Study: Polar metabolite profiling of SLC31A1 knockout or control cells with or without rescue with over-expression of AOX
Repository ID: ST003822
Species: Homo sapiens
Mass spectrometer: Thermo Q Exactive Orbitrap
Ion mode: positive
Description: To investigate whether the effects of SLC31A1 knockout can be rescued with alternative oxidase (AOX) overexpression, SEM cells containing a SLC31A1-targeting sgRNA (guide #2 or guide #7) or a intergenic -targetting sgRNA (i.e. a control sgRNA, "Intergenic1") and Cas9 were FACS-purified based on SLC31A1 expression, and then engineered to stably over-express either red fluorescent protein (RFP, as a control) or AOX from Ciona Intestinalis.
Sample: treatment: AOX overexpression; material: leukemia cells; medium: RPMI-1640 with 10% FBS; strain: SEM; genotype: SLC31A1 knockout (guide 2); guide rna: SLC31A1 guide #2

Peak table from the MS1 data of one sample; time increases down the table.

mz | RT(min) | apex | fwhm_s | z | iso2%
90.330 | 4.74 | 2.4e4 | 10 | - | -
202.107 | 4.76 | 1.1e5 | 101 | - | -
118.065 | 4.76 | 7.6e4 | 31 | - | -
140.079 | 4.76 | 5.5e4 | 27 | - | -
414.234 | 4.76 | 5.4e4 | 15 | - | -
176.121 | 4.76 | 4.2e4 | 21 | - | -
279.093 | 4.76 | 2.5e4 | 15 | - | -
111.081 | 4.79 | 8.7e4 | 34 | - | -
336.023 | 4.79 | 5.5e4 | 117 | - | -
103.039 | 4.79 | 4.8e4 | 90 | - | -
158.090 | 4.79 | 3.9e4 | 36 | - | -
221.113 | 4.79 | 3.7e4 | 15 | - | -
131.049 | 4.79 | 3.5e4 | 30 | - | -
366.074 | 4.79 | 2.3e4 | 24 | - | -
128.101 | 4.81 | 2.9e5 | 31 | - | -
199.117 | 4.81 | 5.0e4 | 27 | - | -
438.377 | 4.81 | 2.9e4 | 99 | - | -
190.086 | 4.81 | 2.9e4 | 33 | - | -
293.196 | 4.81 | 2.3e4 | 71 | - | -
221.121 | 4.84 | 2.4e5 | 93 | - | -
413.787 | 4.84 | 6.0e4 | 24 | - | -
319.019 | 4.84 | 5.9e4 | 67 | - | -
103.054 | 4.84 | 3.7e4 | 21 | - | -
142.123 | 4.84 | 2.9e4 | 16 | - | -
217.140 | 4.86 | 1.0e5 | 27 | - | -
664.455 | 4.86 | 2.3e4 | 28 | - | -
142.050 | 4.89 | 1.3e5 | 25 | - | -
152.107 | 4.89 | 5.2e4 | 36 | - | -
100.076 | 4.96 | 2.5e4 | 10 | - | -
132.102 | 4.99 | 2.4e5 | 6 | - | -
810.034 | 4.99 | 1.2e5 | 31 | - | -
414.227 | 4.99 | 7.9e4 | 36 | 1 | -
810.074 | 4.99 | 4.4e4 | 46 | - | -
811.053 | 4.99 | 4.2e4 | 18 | - | -
90.217 | 4.99 | 3.9e4 | 59 | - | -
90.330 | 4.99 | 2.7e4 | 6 | - | -
202.493 | 4.99 | 2.6e4 | 46 | - | -
810.003 | 5.01 | 1.6e5 | 52 | - | -
396.978 | 5.01 | 8.5e4 | 53 | - | -
414.233 | 5.01 | 7.7e4 | 15 | 1 | -
545.037 | 5.01 | 4.3e4 | 65 | - | -
90.219 | 5.01 | 3.5e4 | 70 | - | -
222.122 | 5.01 | 3.0e4 | 19 | - | -
315.174 | 5.01 | 2.3e4 | 27 | - | -
103.500 | 5.04 | 7.2e4 | 73 | - | -
129.066 | 5.04 | 4.5e4 | 62 | - | -
208.060 | 5.04 | 2.3e4 | 24 | - | -
90.108 | 5.06 | 2.2e5 | 53 | - | -
413.775 | 5.06 | 8.3e4 | 22 | - | -
90.218 | 5.06 | 7.5e4 | 49 | - | -
184.097 | 5.06 | 5.0e4 | 89 | - | -
350.985 | 5.06 | 4.3e4 | 50 | - | -
90.330 | 5.06 | 2.6e4 | 15 | - | -
501.002 | 5.06 | 2.5e4 | 45 | - | -
288.071 | 5.09 | 2.5e4 | 43 | - | -
815.970 | 5.09 | 2.3e4 | 22 | - | -
337.030 | 5.11 | 2.6e5 | 89 | - | -
415.037 | 5.11 | 4.4e4 | 10 | - | -
169.973 | 5.11 | 4.2e4 | 116 | - | -
245.095 | 5.11 | 4.1e4 | 24 | - | -
174.095 | 5.13 | 1.1e5 | 31 | - | -
413.959 | 5.16 | 6.7e4 | 10 | - | -
459.974 | 5.16 | 2.4e4 | 55 | - | -
398.975 | 5.18 | 5.7e4 | 19 | - | -
339.026 | 5.18 | 2.8e4 | 36 | - | -
301.102 | 5.18 | 2.6e4 | 28 | - | -
215.066 | 5.21 | 1.7e5 | 62 | - | -
247.093 | 5.21 | 1.1e5 | 30 | - | -
124.022 | 5.21 | 6.9e4 | 55 | - | -
309.126 | 5.21 | 5.8e4 | 21 | - | -
304.066 | 5.21 | 5.6e4 | 34 | - | -
214.032 | 5.21 | 3.7e4 | 44 | - | -
367.019 | 5.21 | 3.6e4 | 40 | - | -
378.102 | 5.21 | 2.5e4 | 13 | - | -
148.097 | 5.23 | 1.2e5 | 22 | - | -
271.038 | 5.23 | 8.8e4 | 22 | - | -
403.004 | 5.23 | 8.7e4 | 21 | - | -
144.102 | 5.23 | 7.5e4 | 25 | - | -
198.087 | 5.23 | 7.4e4 | 22 | - | -
157.061 | 5.23 | 5.0e4 | 58 | - | -
414.222 | 5.23 | 4.3e4 | 7 | - | -
108.044 | 5.23 | 3.2e4 | 43 | - | -
275.076 | 5.26 | 2.5e5 | 21 | 1 | -
697.015 | 5.26 | 7.7e4 | 21 | - | -
140.107 | 5.26 | 6.7e4 | 31 | - | -
355.065 | 5.26 | 4.8e4 | 19 | - | -
242.066 | 5.26 | 4.5e4 | 56 | - | -
454.054 | 5.26 | 3.8e4 | 16 | - | -
112.022 | 5.26 | 3.5e4 | 73 | - | -
259.045 | 5.26 | 3.4e4 | 15 | - | -
140.071 | 5.26 | 2.9e4 | 76 | - | -
245.194 | 5.26 | 2.8e4 | 58 | - | -
91.054 | 5.26 | 2.7e4 | 61 | - | -
226.132 | 5.26 | 2.5e4 | 13 | - | -
114.055 | 5.26 | 2.3e4 | 52 | - | -
245.077 | 5.28 | 7.1e4 | 18 | - | -
528.075 | 5.28 | 6.9e4 | 34 | - | -
160.043 | 5.28 | 3.5e4 | 16 | - | -
526.023 | 5.28 | 2.4e4 | 7 | - | -
431.092 | 5.31 | 1.4e5 | 19 | 1 | -
491.983 | 5.31 | 1.3e5 | 107 | - | -
285.071 | 5.31 | 4.7e4 | 25 | - | -
229.043 | 5.31 | 3.0e4 | 67 | - | -
243.050 | 5.31 | 2.5e4 | 25 | - | -
121.028 | 5.31 | 2.4e4 | 16 | - | -
299.075 | 5.31 | 2.3e4 | 18 | - | -
869.937 | 5.33 | 9.8e4 | 165 | - | -
438.059 | 5.33 | 9.3e4 | 24 | 1 | -
132.106 | 5.33 | 5.1e4 | 22 | - | -
164.055 | 5.33 | 4.7e4 | 31 | - | -
535.092 | 5.33 | 3.9e4 | 21 | - | -
127.050 | 5.33 | 3.0e4 | 34 | - | -
103.955 | 5.33 | 2.8e4 | 22 | - | -
201.124 | 5.33 | 2.6e4 | 16 | - | -
287.087 | 5.36 | 4.9e4 | 33 | - | -
197.056 | 5.36 | 3.4e4 | 25 | - | -
156.029 | 5.36 | 3.1e4 | 13 | - | -
145.986 | 5.36 | 2.3e4 | 42 | - | -
208.170 | 5.36 | 2.3e4 | 7 | - | -
209.092 | 5.38 | 1.1e5 | 16 | - | -
261.060 | 5.38 | 5.3e4 | 25 | - | -
136.076 | 5.38 | 3.7e4 | 43 | - | -
140.017 | 5.38 | 3.1e4 | 45 | - | -
277.200 | 5.38 | 2.7e4 | 45 | - | -
215.075 | 5.38 | 2.6e4 | 9 | - | -
127.087 | 5.38 | 2.3e4 | 21 | - | -
206.102 | 5.41 | 2.4e5 | 28 | 1 | -
86.060 | 5.41 | 1.6e5 | 41 | - | -
286.092 | 5.41 | 1.3e5 | 53 | - | -
180.146 | 5.41 | 1.1e5 | 19 | - | -
132.107 | 5.41 | 7.2e4 | 30 | - | -
216.098 | 5.41 | 5.1e4 | 18 | - | -
402.095 | 5.41 | 4.7e4 | 41 | - | -
154.044 | 5.41 | 4.5e4 | 15 | - | -
870.940 | 5.41 | 4.0e4 | 166 | 1 | -
132.142 | 5.41 | 3.7e4 | 40 | - | -
506.113 | 5.41 | 3.7e4 | 13 | - | -
169.061 | 5.41 | 3.6e4 | 52 | - | -
132.096 | 5.41 | 3.5e4 | 19 | - | -
230.248 | 5.41 | 3.3e4 | 24 | - | -
178.036 | 5.41 | 3.3e4 | 53 | - | -
306.081 | 5.41 | 3.0e4 | 21 | - | -
377.165 | 5.41 | 2.9e4 | 40 | - | -
200.092 | 5.41 | 2.7e4 | 21 | - | -
332.097 | 5.41 | 2.5e4 | 10 | - | -
166.050 | 5.41 | 2.4e4 | 21 | - | -
333.081 | 5.41 | 2.2e4 | 12 | - | -
215.055 | 5.43 | 1.7e5 | 25 | - | -
130.061 | 5.43 | 1.0e5 | 41 | - | -
163.071 | 5.43 | 9.6e4 | 24 | - | -
132.097 | 5.43 | 7.5e4 | 31 | - | -
182.067 | 5.43 | 5.9e4 | 21 | - | -
217.071 | 5.43 | 5.8e4 | 90 | - | -
459.069 | 5.43 | 5.5e4 | 31 | - | -
139.075 | 5.43 | 4.1e4 | 28 | - | -
212.055 | 5.43 | 3.9e4 | 39 | - | -
251.095 | 5.43 | 3.8e4 | 43 | - | -
174.057 | 5.43 | 3.7e4 | 16 | - | -
317.086 | 5.43 | 3.5e4 | 27 | - | -
134.109 | 5.43 | 3.5e4 | 36 | - | -
762.589 | 5.43 | 3.3e4 | 27 | - | -
133.108 | 5.43 | 3.1e4 | 16 | - | -
239.128 | 5.43 | 2.7e4 | 15 | - | -
294.116 | 5.43 | 2.6e4 | 18 | - | -
164.067 | 5.43 | 2.5e4 | 24 | - | -
121.076 | 5.43 | 2.5e4 | 16 | - | -
76.076 | 5.43 | 2.3e4 | 18 | - | -
361.123 | 5.46 | 9.2e4 | 31 | - | -
288.107 | 5.46 | 9.0e4 | 43 | - | -
316.101 | 5.46 | 7.4e4 | 44 | - | -
157.050 | 5.46 | 6.9e4 | 36 | - | -
203.055 | 5.46 | 6.6e4 | 44 | - | -
200.055 | 5.46 | 4.8e4 | 34 | - | -
197.045 | 5.46 | 3.8e4 | 19 | - | -
270.103 | 5.46 | 3.5e4 | 163 | - | -
813.679 | 5.46 | 2.9e4 | 25 | - | -
230.027 | 5.46 | 2.6e4 | 9 | - | -
193.002 | 5.46 | 2.5e4 | 13 | - | -
302.086 | 5.46 | 2.4e4 | 22 | - | -
156.138 | 5.46 | 2.4e4 | 16 | - | -
169.086 | 5.46 | 2.4e4 | 19 | - | -
127.061 | 5.48 | 1.4e5 | 19 | - | -
240.143 | 5.48 | 5.0e4 | 59 | - | -
250.988 | 5.48 | 4.8e4 | 34 | - | -
112.051 | 5.48 | 4.8e4 | 25 | - | -
277.091 | 5.48 | 4.3e4 | 28 | - | -
187.080 | 5.48 | 3.7e4 | 15 | - | -
283.038 | 5.51 | 1.7e5 | 49 | 1 | -
158.045 | 5.51 | 1.0e5 | 27 | - | -
292.114 | 5.51 | 4.4e4 | 30 | - | -
94.065 | 5.51 | 3.9e4 | 56 | - | -
205.119 | 5.51 | 3.8e4 | 37 | - | -
313.175 | 5.51 | 3.3e4 | 47 | - | -
285.108 | 5.51 | 3.3e4 | 34 | - | -
245.113 | 5.51 | 3.1e4 | 25 | - | -
125.090 | 5.51 | 2.8e4 | 30 | - | -
113.107 | 5.51 | 2.6e4 | 15 | - | -
289.072 | 5.53 | 9.2e4 | 37 | - | -
209.045 | 5.53 | 3.6e4 | 30 | - | -
90.547 | 5.53 | 3.5e4 | 21 | - | -
219.057 | 5.53 | 3.0e4 | 30 | - | -
234.134 | 5.53 | 2.9e4 | 10 | - | -
230.175 | 5.53 | 2.8e4 | 31 | - | -
103.955 | 5.53 | 2.7e4 | 18 | - | -
162.009 | 5.53 | 2.4e4 | 9 | - | -
790.616 | 5.53 | 2.3e4 | 16 | - | -
229.082 | 5.56 | 3.4e4 | 151 | - | -
678.010 | 5.56 | 2.9e4 | 10 | - | -
189.051 | 5.56 | 2.7e4 | 18 | - | -
173.056 | 5.58 | 1.0e5 | 37 | - | -
347.096 | 5.58 | 9.5e4 | 37 | - | -
477.949 | 5.58 | 8.0e4 | 25 | - | -
359.108 | 5.58 | 3.2e4 | 39 | - | -
203.062 | 5.58 | 3.1e4 | 74 | - | -
315.070 | 5.58 | 2.9e4 | 19 | - | -
132.066 | 5.60 | 3.2e5 | 68 | - | -
217.118 | 5.60 | 9.3e4 | 24 | - | -
130.086 | 5.60 | 9.2e4 | 25 | - | -
259.081 | 5.60 | 4.0e4 | 33 | - | -
227.139 | 5.60 | 3.0e4 | 67 | - | -
146.045 | 5.60 | 2.5e4 | 19 | - | -
207.061 | 5.60 | 2.5e4 | 15 | - | -
289.091 | 5.63 | 9.7e4 | 40 | - | -
115.050 | 5.63 | 3.5e4 | 40 | - | -
296.097 | 5.63 | 3.0e4 | 37 | - | -
73.065 | 5.63 | 2.9e4 | 19 | - | -
175.148 | 5.63 | 2.4e4 | 18 | - | -
774.630 | 5.63 | 2.4e4 | 19 | - | -
205.126 | 5.65 | 1.6e5 | 28 | - | -
186.095 | 5.65 | 1.6e5 | 59 | - | -
118.082 | 5.65 | 1.3e5 | 13 | - | -
106.086 | 5.65 | 1.1e5 | 24 | - | -
205.090 | 5.65 | 5.6e4 | 43 | - | -
136.039 | 5.65 | 2.8e4 | 16 | - | -
152.057 | 5.65 | 2.6e4 | 15 | - | -
169.097 | 5.65 | 2.3e4 | 21 | - | -
127.039 | 5.68 | 9.0e4 | 39 | - | -
127.073 | 5.68 | 7.6e4 | 19 | - | -
206.066 | 5.68 | 6.5e4 | 62 | - | -
141.123 | 5.68 | 5.2e4 | 43 | - | -
142.086 | 5.68 | 4.7e4 | 44 | - | -
142.123 | 5.68 | 3.7e4 | 95 | - | -
202.091 | 5.68 | 3.4e4 | 52 | - | -
394.351 | 5.68 | 3.4e4 | 22 | - | -
276.107 | 5.68 | 3.2e4 | 10 | - | -
110.060 | 5.68 | 2.9e4 | 62 | - | -
119.092 | 5.68 | 2.7e4 | 13 | - | -
154.086 | 5.68 | 2.5e4 | 27 | - | -
165.066 | 5.70 | 4.0e4 | 18 | - | -
155.107 | 5.70 | 3.4e4 | 41 | - | -
162.076 | 5.73 | 2.0e5 | 28 | - | -
364.988 | 5.73 | 1.8e5 | 86 | - | -
119.083 | 5.73 | 6.9e4 | 18 | - | -
305.102 | 5.73 | 5.7e4 | 18 | - | -
139.076 | 5.73 | 5.1e4 | 21 | - | -
288.088 | 5.73 | 4.3e4 | 19 | - | -
132.061 | 5.73 | 4.1e4 | 43 | - | -
207.018 | 5.73 | 3.1e4 | 55 | - | -
434.333 | 5.73 | 3.1e4 | 12 | - | -
447.346 | 5.73 | 2.9e4 | 13 | - | -
300.064 | 5.73 | 2.8e4 | 24 | - | -
197.045 | 5.73 | 2.3e4 | 18 | - | -
176.139 | 5.75 | 2.4e5 | 21 | - | -
306.098 | 5.75 | 2.2e5 | 19 | 1 | -
450.932 | 5.75 | 1.7e5 | 47 | 1 | 18
390.119 | 5.75 | 1.0e5 | 27 | - | -
91.107 | 5.75 | 5.2e4 | 43 | - | -
133.099 | 5.75 | 5.0e4 | 43 | - | -
221.092 | 5.75 | 4.8e4 | 52 | - | -
371.314 | 5.75 | 4.5e4 | 67 | - | -
198.043 | 5.75 | 4.3e4 | 44 | - | -
318.117 | 5.75 | 4.1e4 | 67 | - | -
182.190 | 5.75 | 4.0e4 | 64 | - | -
392.118 | 5.75 | 3.8e4 | 59 | - | -
159.121 | 5.75 | 3.6e4 | 43 | - | -
212.149 | 5.75 | 3.2e4 | 16 | - | -
438.377 | 5.75 | 2.8e4 | 28 | - | -
215.103 | 5.75 | 2.7e4 | 15 | - | -
131.082 | 5.78 | 1.3e5 | 38 | - | -
560.043 | 5.78 | 1.0e5 | 34 | - | -
315.118 | 5.78 | 8.3e4 | 50 | - | -
197.092 | 5.78 | 8.2e4 | 28 | - | -
232.154 | 5.78 | 7.9e4 | 38 | - | -
154.074 | 5.78 | 3.9e4 | 18 | - | -
311.179 | 5.78 | 3.6e4 | 86 | - | -
90.547 | 5.78 | 3.5e4 | 10 | - | -
178.071 | 5.78 | 3.3e4 | 16 | - | -
198.076 | 5.78 | 3.2e4 | 61 | - | -
133.102 | 5.78 | 2.5e4 | 28 | - | -
208.170 | 5.78 | 2.5e4 | 15 | - | -
119.093 | 5.78 | 2.4e4 | 12 | - | -
228.232 | 5.80 | 5.4e4 | 119 | - | -
188.055 | 5.80 | 5.2e4 | 55 | - | -
362.080 | 5.80 | 5.2e4 | 64 | - | -
466.906 | 5.80 | 5.1e4 | 44 | - | -
138.122 | 5.80 | 3.8e4 | 21 | - | -
233.085 | 5.80 | 3.5e4 | 46 | - | -
255.207 | 5.80 | 3.3e4 | 16 | - | -
227.055 | 5.80 | 3.3e4 | 31 | - | -
331.113 | 5.80 | 3.2e4 | 33 | - | -
158.190 | 5.80 | 3.1e4 | 13 | - | -
198.055 | 5.80 | 2.9e4 | 61 | - | -
283.175 | 5.80 | 2.8e4 | 12 | - | -
516.979 | 5.80 | 2.4e4 | 13 | - | -
173.129 | 5.83 | 1.0e5 | 44 | - | -
175.107 | 5.83 | 6.7e4 | 37 | - | -
365.992 | 5.83 | 4.4e4 | 56 | - | -
187.181 | 5.83 | 4.1e4 | 74 | - | -
681.477 | 5.83 | 3.5e4 | 68 | - | -
147.077 | 5.83 | 3.5e4 | 43 | - | -
183.102 | 5.83 | 3.1e4 | 22 | - | -
180.032 | 5.83 | 2.9e4 | 24 | - | -
557.991 | 5.83 | 2.7e4 | 35 | - | -
134.106 | 5.85 | 8.6e4 | 27 | - | -
139.114 | 5.85 | 6.6e4 | 22 | - | -
233.113 | 5.85 | 4.9e4 | 43 | - | -
293.098 | 5.85 | 3.9e4 | 28 | - | -
338.088 | 5.85 | 3.6e4 | 28 | - | -
294.054 | 5.85 | 3.6e4 | 41 | - | -
567.061 | 5.85 | 3.4e4 | 37 | - | -
140.017 | 5.85 | 3.1e4 | 59 | - | -
153.042 | 5.85 | 2.9e4 | 38 | - | -
157.061 | 5.85 | 2.8e4 | 16 | - | -
173.165 | 5.85 | 2.4e4 | 12 | - | -
132.066 | 5.88 | 3.6e5 | 16 | - | -
90.055 | 5.88 | 3.4e5 | 30 | - | -
130.159 | 5.88 | 3.2e5 | 34 | - | -
320.077 | 5.88 | 1.2e5 | 19 | - | -
120.061 | 5.88 | 8.5e4 | 21 | - | -
210.061 | 5.88 | 4.7e4 | 35 | - | -
113.071 | 5.88 | 4.6e4 | 67 | - | -
120.100 | 5.88 | 4.2e4 | 43 | - | -
246.097 | 5.88 | 3.7e4 | 21 | - | -
140.034 | 5.88 | 2.9e4 | 46 | - | -
72.044 | 5.90 | 2.8e5 | 47 | - | -
319.065 | 5.90 | 1.3e5 | 27 | 1 | -
120.061 | 5.90 | 8.2e4 | 27 | - | -
253.082 | 5.90 | 7.2e4 | 19 | - | -
113.023 | 5.90 | 5.8e4 | 30 | - | -
275.070 | 5.90 | 5.2e4 | 15 | - | -
518.033 | 5.90 | 4.3e4 | 31 | - | -
205.082 | 5.90 | 3.4e4 | 41 | - | -
237.196 | 5.90 | 3.1e4 | 41 | - | -
222.116 | 5.90 | 2.9e4 | 25 | - | -
164.092 | 5.90 | 2.8e4 | 15 | - | -
102.051 | 5.92 | 6.2e4 | 32 | - | -
157.170 | 5.92 | 3.2e4 | 19 | - | -
245.194 | 5.92 | 3.1e4 | 9 | - | -
214.032 | 5.92 | 2.9e4 | 18 | - | -
225.087 | 5.95 | 8.2e4 | 22 | - | -
435.937 | 5.95 | 3.8e4 | 24 | - | -
235.081 | 5.95 | 3.5e4 | 25 | - | -
146.060 | 5.97 | 6.4e4 | 30 | - | -
120.030 | 5.97 | 4.5e4 | 46 | - | -
179.064 | 5.97 | 4.2e4 | 95 | - | -
116.071 | 5.97 | 3.2e4 | 21 | - | -
74.060 | 6.00 | 1.4e5 | 50 | - | -
576.002 | 6.00 | 9.1e4 | 47 | - | -
159.092 | 6.00 | 4.7e4 | 21 | - | -
90.108 | 6.00 | 3.6e4 | 21 | - | -
132.081 | 6.00 | 3.5e4 | 15 | - | -
286.139 | 6.00 | 3.4e4 | 7 | - | -
691.990 | 6.00 | 3.1e4 | 22 | - | -
664.454 | 6.00 | 2.6e4 | 22 | - | -
101.115 | 6.00 | 2.3e4 | 12 | - | -
152.054 | 6.02 | 1.5e5 | 25 | - | -
134.118 | 6.02 | 9.1e4 | 31 | - | -
185.165 | 6.02 | 6.0e4 | 37 | - | -
103.052 | 6.02 | 5.7e4 | 33 | - | -
155.075 | 6.02 | 5.5e4 | 25 | - | -
408.112 | 6.02 | 3.6e4 | 24 | - | -
174.113 | 6.02 | 3.2e4 | 59 | - | -
151.058 | 6.02 | 3.1e4 | 15 | - | -
169.015 | 6.02 | 3.0e4 | 16 | - | -
234.134 | 6.02 | 2.7e4 | 21 | - | -
140.044 | 6.05 | 1.0e5 | 24 | - | -
161.092 | 6.05 | 8.1e4 | 89 | - | -
272.135 | 6.05 | 6.2e4 | 25 | - | -
144.081 | 6.05 | 4.8e4 | 25 | - | -
277.200 | 6.05 | 3.2e4 | 33 | - | -
135.102 | 6.05 | 3.0e4 | 74 | - | -
157.049 | 6.05 | 2.8e4 | 15 | - | -
144.102 | 6.05 | 2.7e4 | 12 | - | -
100.112 | 6.07 | 2.8e5 | 71 | - | -
120.061 | 6.07 | 1.1e5 | 25 | - | -
192.138 | 6.07 | 4.1e4 | 70 | - | -
259.045 | 6.07 | 3.5e4 | 25 | - | -
120.101 | 6.07 | 3.1e4 | 16 | - | -
230.027 | 6.07 | 2.8e4 | 9 | - | -
277.103 | 6.07 | 2.7e4 | 19 | - | -
158.068 | 6.10 | 2.9e5 | 24 | - | -
102.059 | 6.10 | 1.1e5 | 6 | - | -
137.045 | 6.10 | 9.5e4 | 24 | - | -
270.120 | 6.10 | 8.4e4 | 24 | - | -
102.052 | 6.10 | 8.2e4 | 12 | - | -
912.005 | 6.10 | 7.7e4 | 33 | - | -
102.082 | 6.10 | 4.1e4 | 28 | - | -
498.027 | 6.10 | 4.0e4 | 41 | - | -
90.547 | 6.10 | 3.7e4 | 21 | - | -
145.985 | 6.10 | 3.3e4 | 55 | - | -
